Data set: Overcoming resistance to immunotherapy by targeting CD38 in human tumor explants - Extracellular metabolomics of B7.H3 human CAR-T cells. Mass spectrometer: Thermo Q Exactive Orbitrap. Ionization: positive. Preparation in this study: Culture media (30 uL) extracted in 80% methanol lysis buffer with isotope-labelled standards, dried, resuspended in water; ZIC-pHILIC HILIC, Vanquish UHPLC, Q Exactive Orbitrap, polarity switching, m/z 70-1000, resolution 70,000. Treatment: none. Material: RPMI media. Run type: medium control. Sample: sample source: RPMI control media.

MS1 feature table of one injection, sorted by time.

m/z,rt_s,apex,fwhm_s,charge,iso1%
89.071,871,1.1e6,33,-,-
112.087,872,2.2e6,13,-,-
175.113,872,2.0e6,7,-,-
132.066,872,8.5e5,198,-,-
190.132,872,4.0e5,20,-,-
171.149,872,3.5e5,195,-,-
112.087,878,2.3e6,205,-,-
114.091,878,1.8e6,7,-,-
202.180,878,6.1e5,201,-,-
141.051,878,3.3e5,196,-,-
235.093,879,9.3e5,26,1,10
114.066,882,4.6e5,149,-,-
104.071,883,2.2e6,28,-,-
250.140,883,3.9e5,25,-,-
123.040,884,2.1e6,161,-,-
147.077,884,1.8e6,97,1,7
125.071,884,6.6e5,195,-,-
125.038,884,3.3e5,192,-,-
129.066,886,8.1e5,70,-,-
104.107,886,5.6e5,21,-,-
146.081,891,2.8e6,174,-,-
124.087,891,8.6e5,202,-,-
130.050,903,1.4e6,141,1,4
194.118,905,6.2e5,192,-,-
74.097,912,8.8e5,199,-,-
120.066,912,5.3e5,178,-,-
172.133,913,2.8e6,101,-,-
88.076,913,1.3e6,187,-,-
228.196,913,8.6e5,195,-,-
130.159,918,2.4e6,197,-,-
119.082,918,1.3e6,40,-,-
170.118,920,3.4e5,182,-,-
257.933,928,9.5e5,19,-,-
190.108,928,9.1e5,160,-,-
262.888,928,3.8e5,20,-,-
309.129,929,4.4e5,7,-,-
104.071,931,2.4e6,144,-,-
110.071,932,4.3e5,168,-,-
337.172,935,1.3e6,168,-,-
284.197,936,4.5e5,151,-,-
144.982,948,6.1e5,193,-,-
116.082,949,4.4e5,38,-,-
367.182,956,1.8e6,57,-,-
133.105,967,4.9e5,175,-,-
155.107,967,3.8e5,186,-,-
172.133,968,2.8e6,14,-,-
109.101,973,4.8e5,183,-,-
241.155,973,3.4e5,182,-,-
114.091,974,2.1e6,161,-,-
156.077,980,3.5e6,66,-,-
168.139,980,5.9e5,189,-,-
187.144,980,3.5e5,191,-,-
176.103,983,5.6e5,26,-,-
151.601,984,2.0e6,18,2,10
239.139,984,1.6e6,188,-,-
152.047,984,7.8e5,189,-,-
128.107,995,4.3e5,188,-,-
261.121,1001,3.4e5,141,-,-
163.072,1013,2.2e6,25,1,6
128.071,1015,2.7e6,48,-,-
171.113,1026,3.3e6,36,-,-
290.123,1026,2.3e6,117,1,14
300.645,1026,1.5e6,164,-,-
172.133,1027,2.8e6,75,-,-
158.154,1027,5.9e5,216,-,-
272.113,1027,5.4e5,168,1,16
194.085,1027,5.2e5,166,-,-
374.904,1027,3.5e5,80,-,-
143.040,1028,8.8e5,194,-,-
301.147,1033,3.5e5,130,-,-
147.077,1034,2.0e6,5,-,-
105.066,1034,4.2e5,22,-,-
135.077,1037,7.7e5,21,-,-
148.061,1040,5.0e5,45,-,-
544.247,1041,9.5e5,21,-,-
132.077,1043,5.3e5,7,-,-
263.146,1044,3.2e6,18,1,8
194.115,1044,1.5e6,13,1,8
526.236,1045,1.8e6,23,1,17
600.284,1045,4.9e5,32,-,-
130.958,1046,1.8e6,5,-,-
140.972,1046,5.6e5,12,-,-
144.928,1047,7.7e5,42,-,-
180.964,1047,5.7e5,10,-,-
582.273,1048,3.2e6,15,1,23
234.077,1048,1.7e6,24,-,-
212.033,1048,6.5e5,36,-,-
186.944,1048,3.2e5,29,-,-
407.189,1052,4.0e5,40,-,-
128.992,1053,1.6e6,21,-,-
292.876,1053,4.5e5,9,-,-
168.939,1053,3.8e5,9,-,-
637.796,1054,8.8e5,24,-,-
297.922,1054,6.0e5,31,-,-
128.914,1055,1.7e6,33,-,-
581.839,1055,1.5e6,22,-,-
274.926,1055,1.3e6,7,-,-
128.941,1055,5.1e5,36,-,-
888.741,1055,4.8e5,26,-,-
234.820,1055,3.6e5,30,-,-
128.947,1056,1.9e6,17,-,-
128.945,1056,9.9e5,23,-,-
876.277,1056,4.7e5,16,-,-
274.790,1056,4.0e5,27,-,-
423.880,1056,3.9e5,31,-,-
866.727,1057,1.2e6,23,-,-
781.304,1057,6.5e5,17,-,-
168.939,1057,4.8e5,6,-,-
889.747,1057,4.8e5,18,-,-
939.748,1057,4.4e5,16,-,-
442.875,1057,4.3e5,24,-,-
209.942,1057,3.6e5,10,-,-
77.642,1057,3.3e5,24,-,-
274.895,1059,1.6e6,29,-,-
875.776,1059,1.6e6,21,-,-
319.903,1059,1.2e6,31,-,-
531.833,1059,1.1e6,24,-,-
340.860,1059,1.0e6,27,-,-
917.767,1059,1.0e6,22,-,-
739.815,1059,8.8e5,24,-,-
526.832,1059,8.3e5,25,-,-
169.980,1059,7.9e5,31,-,-
488.869,1059,6.8e5,26,-,-
793.766,1059,6.2e5,21,-,-
812.304,1059,6.0e5,15,-,-
359.896,1059,5.7e5,19,-,-
959.757,1059,5.2e5,19,-,-
854.295,1059,4.1e5,8,-,-
722.779,1059,3.7e5,21,-,-
694.848,1060,3.4e6,24,-,-
610.865,1060,2.5e6,27,-,-
696.821,1060,1.8e6,23,-,-
749.802,1060,1.8e6,23,-,-
234.905,1060,1.7e6,21,-,-
707.812,1060,1.7e6,18,-,-
643.838,1060,1.4e6,16,-,-
571.851,1060,1.3e6,27,-,-
509.850,1060,1.2e6,23,1,49
718.803,1060,1.2e6,26,-,-
866.758,1060,1.2e6,22,-,-
499.828,1060,1.0e6,21,-,-
946.793,1060,7.7e5,24,-,-
594.806,1060,7.2e5,23,-,-
783.778,1060,7.0e5,24,-,-
497.856,1060,5.5e5,17,-,-
243.287,1060,5.3e5,21,-,-
435.856,1060,5.2e5,15,-,-
908.747,1060,5.2e5,15,-,-
504.850,1060,5.1e5,13,-,-
634.850,1060,4.8e5,10,-,-
815.748,1060,4.6e5,22,-,-
186.957,1060,4.3e5,30,-,-
666.322,1060,3.7e5,13,-,-
381.878,1061,3.4e6,29,-,-
169.950,1061,1.2e6,30,-,-
771.784,1061,1.2e6,18,-,-
274.936,1061,1.2e6,32,-,-
426.869,1061,1.1e6,19,-,-
907.779,1061,8.1e5,19,1,42
834.287,1061,7.9e5,8,-,-
709.783,1061,7.1e5,16,-,-
594.833,1061,6.4e5,25,-,-
678.814,1061,6.0e5,23,-,-
711.756,1061,5.7e5,22,-,-
865.286,1061,5.7e5,18,-,-
519.839,1061,5.6e5,22,-,-
700.797,1061,5.1e5,22,-,-
616.815,1061,4.6e5,29,-,-
817.720,1061,4.3e5,11,-,-
700.768,1061,3.9e5,11,-,-
75.201,1061,3.8e5,26,-,-
77.643,1061,3.5e5,8,-,-
82.089,1061,3.2e5,24,-,-
105.042,1062,2.3e6,29,-,-
128.937,1062,9.5e5,6,-,-
842.803,1062,9.1e5,19,-,-
170.950,1062,9.0e5,31,-,-
674.838,1062,9.0e5,23,-,-
761.796,1062,7.2e5,17,-,-
234.902,1062,7.1e5,17,-,-
292.921,1062,7.0e5,26,-,-
465.887,1062,7.0e5,26,-,-
835.757,1062,5.8e5,21,-,-
770.313,1062,5.3e5,21,2,91
477.846,1062,4.6e5,23,-,-
528.889,1062,4.4e5,25,-,-
968.777,1063,2.3e6,26,-,-
895.786,1063,1.5e6,19,-,-
937.776,1063,1.2e6,9,-,-
910.722,1063,1.1e6,24,-,-
634.820,1063,1.0e6,23,-,-
813.775,1063,1.0e6,16,-,-
358.918,1063,1.0e6,31,-,-
404.887,1063,9.5e5,29,-,-
550.838,1063,9.4e5,23,-,-
603.821,1063,9.2e5,14,-,-
862.812,1063,8.7e5,22,-,-
751.774,1063,6.8e5,22,-,-
466.888,1063,5.4e5,27,-,-
739.313,1063,5.0e5,18,-,-
823.295,1063,4.6e5,24,-,-
677.312,1063,3.7e5,21,-,-
70.316,1063,3.5e5,27,-,-
79.647,1063,3.2e5,25,-,-
72.757,1063,3.2e5,27,-,-
833.786,1064,1.8e6,22,-,-
791.794,1064,1.7e6,22,-,-
464.859,1064,1.6e6,27,-,-
403.886,1064,1.4e6,30,-,-
623.829,1064,1.4e6,21,-,-
601.848,1064,9.5e5,15,-,-
106.972,1064,9.2e5,34,-,-
667.793,1064,9.1e5,22,-,-
897.756,1064,9.0e5,10,-,-
320.904,1064,8.5e5,27,-,-
539.847,1064,6.8e5,23,-,-
805.760,1064,6.3e5,16,-,-
926.785,1064,6.3e5,21,-,-
583.811,1064,6.1e5,23,-,-
762.765,1064,5.5e5,27,-,-
248.931,1064,5.4e5,27,-,-
837.728,1064,3.6e5,7,-,-
70.754,1064,3.5e5,25,-,-
698.766,1066,3.1e6,26,-,-
844.776,1066,2.9e6,25,1,15
742.757,1066,2.9e6,24,-,-
236.922,1066,2.9e6,33,-,-
778.830,1066,2.7e6,22,-,-
769.812,1066,2.6e6,22,-,-
780.803,1066,2.2e6,18,-,-
811.803,1066,2.1e6,23,-,-
864.785,1066,2.1e6,22,-,-
727.821,1066,1.9e6,18,-,-
665.821,1066,1.6e6,21,-,-
541.820,1066,1.5e6,17,-,-
685.829,1066,1.4e6,25,-,-
729.794,1066,1.3e6,17,-,-
758.820,1066,1.2e6,18,-,-
802.784,1066,1.2e6,23,-,-
950.739,1066,1.2e6,23,-,-
886.766,1066,1.1e6,17,-,-
593.833,1066,1.1e6,26,-,-
612.838,1066,1.1e6,16,-,-
561.829,1066,1.0e6,18,-,-
990.759,1066,9.4e5,17,-,-
877.747,1066,6.4e5,15,-,-
104.008,1066,6.0e5,27,-,-
721.778,1066,5.9e5,24,-,-
357.909,1066,5.3e5,27,-,-
209.973,1066,4.9e5,23,-,-
72.758,1066,3.7e5,30,-,-
75.200,1066,3.6e5,23,-,-
70.315,1066,3.3e5,26,-,-
382.879,1067,2.1e6,26,-,-
102.974,1067,1.1e6,25,-,-
740.784,1067,9.4e5,19,-,-
948.766,1067,8.5e5,19,-,-
848.720,1067,8.5e5,22,-,-
855.766,1067,8.4e5,23,-,-
824.766,1067,7.3e5,21,-,-
413.266,1067,6.7e5,25,-,-
854.294,1067,6.4e5,6,-,-
678.770,1067,6.3e5,25,-,-
689.775,1067,4.9e5,8,-,-
845.276,1067,4.8e5,11,2,92
142.967,1067,4.6e5,27,-,-
84.964,1067,4.3e5,25,-,-
70.753,1067,3.6e5,27,-,-
73.196,1067,3.3e5,26,-,-
887.268,1067,3.2e5,13,-,-
853.794,1068,1.8e6,24,-,-
605.792,1068,1.1e6,24,-,-
645.811,1068,8.9e5,18,-,-
750.304,1068,8.0e5,14,-,-
128.970,1068,7.6e5,26,-,-
731.753,1068,5.4e5,16,-,-
896.286,1068,5.0e5,21,-,-
695.851,1068,4.9e5,10,-,-
928.759,1069,2.5e6,25,-,-
954.685,1069,1.1e6,23,-,-
687.802,1069,1.1e6,19,-,-
677.814,1069,1.1e6,24,-,-
572.806,1069,8.9e5,16,-,-
656.802,1069,8.7e5,23,-,-
340.903,1069,8.2e5,26,-,-
572.852,1069,7.5e5,23,-,-
128.938,1069,6.0e5,29,-,-
128.964,1069,5.6e5,19,-,-
743.760,1069,3.6e5,23,-,-
708.313,1069,3.4e5,11,-,-
784.736,1069,3.4e5,11,-,-
276.914,1070,3.3e6,32,-,-
826.740,1070,2.6e6,25,-,-
932.704,1070,1.1e6,24,-,-
615.814,1070,8.0e5,19,-,-
625.787,1070,7.6e5,24,-,-
870.702,1070,7.4e5,10,-,-
466.842,1070,7.1e5,10,-,-
792.294,1070,6.6e5,15,-,-
718.833,1070,5.2e5,26,-,-
442.901,1070,5.1e5,23,-,-
765.741,1070,4.3e5,26,-,-
969.779,1070,4.2e5,24,-,-
234.823,1070,3.8e5,27,-,-
697.322,1070,3.5e5,13,-,-
242.284,1071,3.0e6,29,-,-
234.907,1071,1.7e6,30,-,-
317.916,1071,7.5e5,24,-,-
128.972,1071,6.7e5,13,-,-
532.833,1071,6.6e5,21,-,-
340.899,1071,6.5e5,9,-,-
128.967,1071,5.7e5,24,-,-
638.797,1071,5.0e5,25,-,-
822.742,1071,4.8e5,24,-,-
253.932,1071,4.0e5,27,-,-
408.870,1071,3.7e5,13,-,-
209.942,1071,3.4e5,14,-,-
358.882,1071,3.4e5,15,-,-
128.934,1071,3.3e5,10,-,-
128.993,1072,1.7e6,23,-,-
549.869,1072,6.7e5,29,1,58
340.865,1072,6.7e5,26,-,-
274.890,1072,6.5e5,6,-,-
528.856,1072,5.5e5,11,-,-
740.815,1072,3.6e5,24,-,-
234.908,1074,1.4e6,9,-,-
381.904,1076,4.6e5,10,-,-
168.939,1077,3.8e5,8,-,-
777.799,1078,3.6e5,8,-,-
776.767,1079,3.7e5,11,-,-
758.730,1079,3.3e5,9,-,-
674.748,1080,1.2e6,8,-,-
838.767,1080,6.2e5,10,-,-
128.994,1080,6.0e5,11,-,-
922.749,1080,4.2e5,8,-,-
714.739,1080,4.1e5,8,-,-
568.785,1082,3.2e6,9,1,7
440.839,1082,3.0e6,11,-,-
524.821,1082,2.1e6,9,-,-
128.950,1082,2.0e6,7,-,-
608.777,1082,1.6e6,8,-,-
546.803,1082,1.5e6,9,-,-
586.822,1082,1.5e6,9,-,-
670.804,1082,1.4e6,11,-,-
608.803,1082,1.4e6,10,-,-
648.821,1082,1.3e6,9,-,-
564.839,1082,1.2e6,9,-,-
692.785,1082,1.2e6,9,-,-
714.767,1082,1.2e6,8,-,-
542.858,1082,1.2e6,11,-,-
630.785,1082,1.2e6,9,-,-
652.767,1082,1.0e6,8,-,-
732.804,1082,9.2e5,9,-,-
736.749,1082,7.5e5,7,-,-
754.785,1082,7.0e5,9,-,-
798.749,1082,6.8e5,7,-,-
820.731,1082,5.8e5,7,-,-
816.786,1082,5.5e5,10,-,-
900.768,1082,5.1e5,9,-,-
780.712,1082,4.6e5,8,-,-
442.837,1082,3.5e5,7,-,-
842.712,1082,3.4e5,7,-,-
268.902,1083,2.4e6,14,-,-
502.839,1083,2.3e6,9,-,-
480.857,1083,1.9e6,10,-,-
330.877,1083,1.4e6,11,-,-
436.841,1083,9.4e5,10,-,-
374.866,1083,8.9e5,11,-,-
730.741,1083,5.0e5,7,-,-
710.821,1083,5.0e5,10,-,-
668.741,1083,4.8e5,9,-,-
144.920,1083,3.5e5,7,-,-
224.913,1084,2.8e6,14,-,-
312.892,1084,1.6e6,11,-,-
518.787,1084,1.6e6,10,-,-
144.921,1084,9.3e5,8,-,-
144.933,1084,8.7e5,14,-,-
228.910,1084,8.6e5,13,-,-
144.932,1084,6.2e5,13,-,-
708.759,1084,5.9e5,11,-,-
770.759,1084,4.8e5,8,-,-
624.750,1084,4.7e5,9,-,-
748.776,1084,4.6e5,11,-,-
690.722,1084,4.4e5,7,-,-
336.871,1084,3.8e5,8,-,-
626.839,1084,3.4e5,10,-,-
854.739,1084,3.2e5,10,-,-
584.759,1085,1.2e6,10,-,-
624.776,1085,6.6e5,10,-,-
646.759,1085,5.0e5,10,-,-
140.972,1085,4.3e5,21,-,-
478.795,1086,3.2e6,12,1,6
540.796,1086,8.9e5,10,-,-
686.777,1086,7.5e5,10,-,-
562.777,1086,7.0e5,9,-,-
580.814,1086,6.8e5,10,-,-
600.733,1086,6.3e5,12,-,-
664.795,1086,5.8e5,13,-,-
350.848,1087,2.6e6,12,1,6
434.831,1087,1.7e6,12,-,-
